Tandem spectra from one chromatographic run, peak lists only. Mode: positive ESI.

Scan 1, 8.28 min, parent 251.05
m/z: 233.1431 | h: 999 / m/z: 209.0903 | h: 350 / m/z: 123.0587 | h: 237
m/z: 193.0702 | h: 188 / m/z: 175.0423 | h: 185 / m/z: 215.1525 | h: 184
m/z: 191.1402 | h: 163 / m/z: 205.1442 | h: 143 / m/z: 223.0201 | h: 80
m/z: 117.0342 | h: 78 / m/z: 187.1367 | h: 60 / m/z: 163.1173 | h: 60
m/z: 125.1420 | h: 51 / m/z: 195.1413 | h: 44 / m/z: 149.0821 | h: 43
m/z: 135.0956 | h: 43 / m/z: 109.0944 | h: 40 / m/z: 137.1208 | h: 35

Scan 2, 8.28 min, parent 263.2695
m/z: 132.1385 | h: 999 / m/z: 245.1541 | h: 88 / m/z: 104.9924 | h: 80
m/z: 245.2269 | h: 42 / m/z: 203.1070 | h: 42 / m/z: 245.1174 | h: 42
m/z: 123.0805 | h: 38 / m/z: 217.1592 | h: 37 / m/z: 217.1225 | h: 34
m/z: 137.0964 | h: 34 / m/z: 109.1012 | h: 33

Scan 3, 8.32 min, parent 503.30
m/z: 485.3961 | h: 999 / m/z: 486.3297 | h: 693 / m/z: 443.3027 | h: 221
m/z: 373.2739 | h: 155 / m/z: 445.3375 | h: 135 / m/z: 459.3313 | h: 133
m/z: 484.4590 | h: 126 / m/z: 494.3120 | h: 109 / m/z: 371.3488 | h: 105
m/z: 415.2916 | h: 104 / m/z: 467.4373 | h: 99 / m/z: 468.3024 | h: 94
m/z: 495.0819 | h: 92 / m/z: 313.2906 | h: 72 / m/z: 286.2603 | h: 64
m/z: 429.2002 | h: 60 / m/z: 177.0501 | h: 57 / m/z: 457.4471 | h: 57

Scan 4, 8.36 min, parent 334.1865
m/z: 317.1323 | h: 999 / m/z: 316.2186 | h: 577 / m/z: 97.0970 | h: 277
m/z: 299.1362 | h: 251 / m/z: 113.0251 | h: 240 / m/z: 171.1636 | h: 238
m/z: 169.1472 | h: 182 / m/z: 115.1429 | h: 181 / m/z: 157.0749 | h: 178
m/z: 149.1313 | h: 173 / m/z: 101.1059 | h: 170 / m/z: 109.0476 | h: 170
m/z: 274.2742 | h: 151 / m/z: 99.1208 | h: 149 / m/z: 215.1012 | h: 146
m/z: 167.0749 | h: 125 / m/z: 123.1366 | h: 102 / m/z: 111.0565 | h: 79

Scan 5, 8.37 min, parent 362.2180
m/z: 345.1959 | h: 999 / m/z: 344.2724 | h: 423 / m/z: 327.2147 | h: 245
m/z: 97.1222 | h: 167 / m/z: 113.1510 | h: 150 / m/z: 157.0433 | h: 137
m/z: 111.1497 | h: 94 / m/z: 132.1433 | h: 87 / m/z: 101.1269 | h: 80
m/z: 302.1302 | h: 77 / m/z: 232.2536 | h: 75 / m/z: 115.1206 | h: 73
m/z: 343.2374 | h: 73 / m/z: 215.1206 | h: 69 / m/z: 285.2571 | h: 57
m/z: 139.1541 | h: 54 / m/z: 243.2368 | h: 54 / m/z: 109.1364 | h: 53

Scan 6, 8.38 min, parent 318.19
m/z: 301.0557 | h: 999 / m/z: 157.0399 | h: 350 / m/z: 99.0585 | h: 187
m/z: 97.0642 | h: 123 / m/z: 283.1250 | h: 99 / m/z: 169.0681 | h: 84
m/z: 113.1127 | h: 78 / m/z: 243.0897 | h: 68 / m/z: 115.0549 | h: 68
m/z: 109.1472 | h: 57 / m/z: 127.0824 | h: 47 / m/z: 101.0673 | h: 46
m/z: 123.0130 | h: 41 / m/z: 141.1124 | h: 39 / m/z: 125.0967 | h: 35

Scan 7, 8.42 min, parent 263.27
m/z: 132.1386 | h: 999 / m/z: 104.9923 | h: 82 / m/z: 245.1541 | h: 73
m/z: 245.2265 | h: 48 / m/z: 245.1177 | h: 44 / m/z: 245.1907 | h: 39
m/z: 203.1070 | h: 34 / m/z: 137.0964 | h: 33 / m/z: 123.0806 | h: 32
m/z: 217.1592 | h: 32

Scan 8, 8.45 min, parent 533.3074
m/z: 515.3033 | h: 999 / m/z: 524.8077 | h: 776 / m/z: 516.3140 | h: 377
m/z: 473.3485 | h: 212 / m/z: 445.4268 | h: 161 / m/z: 403.2050 | h: 147
m/z: 498.3248 | h: 142 / m/z: 475.3335 | h: 133 / m/z: 489.3160 | h: 127
m/z: 497.4336 | h: 124 / m/z: 521.8574 | h: 81 / m/z: 459.2336 | h: 76
m/z: 487.4422 | h: 76 / m/z: 525.4656 | h: 75 / m/z: 255.1378 | h: 70
m/z: 401.3518 | h: 69 / m/z: 419.3254 | h: 67 / m/z: 456.4240 | h: 62

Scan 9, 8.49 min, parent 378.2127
m/z: 361.1753 | h: 999 / m/z: 360.3087 | h: 984 / m/z: 99.0439 | h: 432
m/z: 157.0663 | h: 363 / m/z: 248.1703 | h: 319 / m/z: 113.0447 | h: 304
m/z: 359.3832 | h: 288 / m/z: 115.0641 | h: 262 / m/z: 141.0754 | h: 252
m/z: 111.1496 | h: 246 / m/z: 195.1946 | h: 199 / m/z: 123.0147 | h: 189
m/z: 343.1978 | h: 189 / m/z: 318.3166 | h: 178 / m/z: 137.0899 | h: 101
m/z: 159.1845 | h: 100 / m/z: 142.1185 | h: 92 / m/z: 342.3532 | h: 90

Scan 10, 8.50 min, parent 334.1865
m/z: 317.1967 | h: 999 / m/z: 316.2560 | h: 663 / m/z: 169.0349 | h: 290
m/z: 171.0817 | h: 269 / m/z: 101.1289 | h: 241 / m/z: 215.0733 | h: 239
m/z: 115.0233 | h: 237 / m/z: 97.0886 | h: 222 / m/z: 113.1351 | h: 207
m/z: 299.0890 | h: 188 / m/z: 157.1396 | h: 173 / m/z: 99.0918 | h: 168
m/z: 167.1395 | h: 168 / m/z: 149.0902 | h: 142 / m/z: 111.1368 | h: 132
m/z: 123.1517 | h: 127 / m/z: 274.2950 | h: 117 / m/z: 292.1866 | h: 115

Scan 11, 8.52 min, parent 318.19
m/z: 301.1513 | h: 999 / m/z: 157.0454 | h: 330 / m/z: 99.0582 | h: 205
m/z: 97.0555 | h: 149 / m/z: 169.0978 | h: 108 / m/z: 243.0501 | h: 88
m/z: 283.0827 | h: 79 / m/z: 101.0841 | h: 74 / m/z: 127.0308 | h: 70
m/z: 113.0342 | h: 66 / m/z: 115.0768 | h: 64 / m/z: 109.0410 | h: 60
m/z: 141.0727 | h: 47 / m/z: 183.0760 | h: 42 / m/z: 123.0229 | h: 40
m/z: 155.0616 | h: 40 / m/z: 125.0637 | h: 35 / m/z: 165.0902 | h: 34

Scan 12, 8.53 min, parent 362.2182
m/z: 345.2024 | h: 999 / m/z: 344.4051 | h: 398 / m/z: 99.0398 | h: 216
m/z: 97.0304 | h: 180 / m/z: 113.1227 | h: 177 / m/z: 327.2411 | h: 107
m/z: 157.0147 | h: 103 / m/z: 115.0611 | h: 98 / m/z: 123.1202 | h: 92
m/z: 343.3900 | h: 87 / m/z: 302.3368 | h: 76 / m/z: 326.3893 | h: 67
m/z: 285.2172 | h: 58 / m/z: 232.1927 | h: 57 / m/z: 95.0289 | h: 54
m/z: 132.1597 | h: 48 / m/z: 231.2716 | h: 47 / m/z: 139.0816 | h: 47

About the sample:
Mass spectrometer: LTQ Velos ETD
Sample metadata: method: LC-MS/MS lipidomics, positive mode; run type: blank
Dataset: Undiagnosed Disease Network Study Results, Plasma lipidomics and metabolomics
